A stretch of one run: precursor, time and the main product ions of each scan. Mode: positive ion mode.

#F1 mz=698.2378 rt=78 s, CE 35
M/Z | Intensity
87.0444 | 0.46
89.0601 | 1.00
102.0677 | 0.16
107.0642 | 0.08
117.0913 | 0.12
124.0810 | 0.15
133.0866 | 0.51
177.1132 | 0.34
221.1390 | 0.19
233.2337 | 0.11
388.3803 | 0.11

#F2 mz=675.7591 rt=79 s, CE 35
M/Z | Intensity
168.1066 | 0.15
173.4597 | 1.00
177.1117 | 0.81
190.1194 | 0.14
199.1247 | 0.25
221.1377 | 0.50
235.4854 | 0.12
243.1509 | 0.15
283.1744 | 0.14
309.1900 | 0.14
397.2443 | 0.09
590.7109 | 0.09
673.8686 | 0.21
675.7593 | 0.20

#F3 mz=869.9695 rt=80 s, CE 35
M/Z | Intensity
125.9804 | 0.22
129.1478 | 0.19
133.0856 | 1.00
133.9186 | 0.17
134.0186 | 0.19
164.1670 | 0.19
177.1118 | 0.61
253.1268 | 0.21
311.7337 | 0.27
317.2571 | 0.23
334.2093 | 0.24
376.0229 | 0.22
408.0020 | 0.30
597.8900 | 0.23

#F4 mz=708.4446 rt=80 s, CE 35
M/Z | Intensity
87.0445 | 0.38
89.0601 | 1.00
133.0865 | 0.72
177.1129 | 0.27
199.1263 | 0.13
221.1391 | 0.13
227.2010 | 0.16
283.1774 | 0.12
439.2057 | 0.15
495.2692 | 0.38
551.3311 | 0.24
607.3928 | 0.15
663.4574 | 0.38
704.0204 | 0.13

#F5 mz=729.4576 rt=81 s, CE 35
M/Z | Intensity
87.0443 | 0.31
89.0601 | 1.00
131.0648 | 0.11
133.0866 | 0.82
177.1131 | 0.73
178.1162 | 0.14
199.1261 | 0.17
221.1385 | 0.25
285.2453 | 0.13
621.3826 | 0.12
695.3698 | 0.12

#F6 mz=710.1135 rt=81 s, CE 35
M/Z | Intensity
87.0445 | 0.27
89.0601 | 1.00
90.0633 | 0.10
102.0679 | 0.10
133.0865 | 0.62
155.0989 | 0.07
177.1131 | 0.25
199.1266 | 0.10
201.8054 | 0.07
221.1395 | 0.16
302.1947 | 0.07
309.1928 | 0.08
493.8918 | 0.07
613.3271 | 0.07

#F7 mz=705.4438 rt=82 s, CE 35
M/Z | Intensity
87.0445 | 0.25
89.0601 | 1.00
102.0678 | 0.20
117.0911 | 0.09
125.1517 | 0.07
133.0866 | 0.79
146.0943 | 0.10
155.0996 | 0.08
177.1131 | 0.41
221.1391 | 0.11
303.8546 | 0.07
456.4043 | 0.09
499.0637 | 0.08
675.5496 | 0.09

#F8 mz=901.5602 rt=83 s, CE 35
M/Z | Intensity
102.0670 | 0.12
124.0802 | 0.11
133.0855 | 1.00
146.0938 | 0.14
164.0448 | 0.12
170.0594 | 0.11
177.1116 | 0.42
199.0242 | 0.11
199.1239 | 0.14
219.1236 | 0.13
221.1372 | 0.18
321.7115 | 0.14
462.1280 | 0.15
475.7656 | 0.17

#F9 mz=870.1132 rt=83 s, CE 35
M/Z | Intensity
104.0974 | 0.22
133.0855 | 1.00
155.0903 | 0.29
177.1116 | 0.84
206.8517 | 0.30
556.6918 | 0.41
740.4586 | 0.43
768.5246 | 0.34

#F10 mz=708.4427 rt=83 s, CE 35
M/Z | Intensity
87.0444 | 0.24
89.0601 | 1.00
133.0865 | 0.67
177.1129 | 0.28
221.1396 | 0.19
227.2017 | 0.25
233.1906 | 0.18
330.2042 | 0.13
439.2064 | 0.16
495.2687 | 0.46
551.3331 | 0.20
607.3942 | 0.21
663.4543 | 0.24
691.4645 | 0.13

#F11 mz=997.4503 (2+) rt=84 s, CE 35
M/Z | Intensity
165.0113 | 0.14
173.4576 | 1.00
173.4669 | 0.38
177.1122 | 0.18
209.7116 | 0.19
388.1597 | 0.18
645.4352 | 0.17
820.3351 | 0.20
874.1901 | 0.22
1057.1101 | 0.20

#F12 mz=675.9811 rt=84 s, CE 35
M/Z | Intensity
167.9629 | 0.08
173.4619 | 1.00
177.1118 | 0.59
207.6374 | 0.08
221.1381 | 0.30
243.1516 | 0.10
314.4092 | 0.09
319.8055 | 0.08
329.5414 | 0.10
394.9673 | 0.11
427.2756 | 0.09
432.2790 | 0.09
664.0734 | 0.09
675.9752 | 0.17

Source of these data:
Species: Homo sapiens
MS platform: Obitrap ID-X Tribrid
Decomposition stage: Fresh
Clinical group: deceased body donor
Time: 2-10 days (fresh, pre-placement)
Material: tibial bone
Method: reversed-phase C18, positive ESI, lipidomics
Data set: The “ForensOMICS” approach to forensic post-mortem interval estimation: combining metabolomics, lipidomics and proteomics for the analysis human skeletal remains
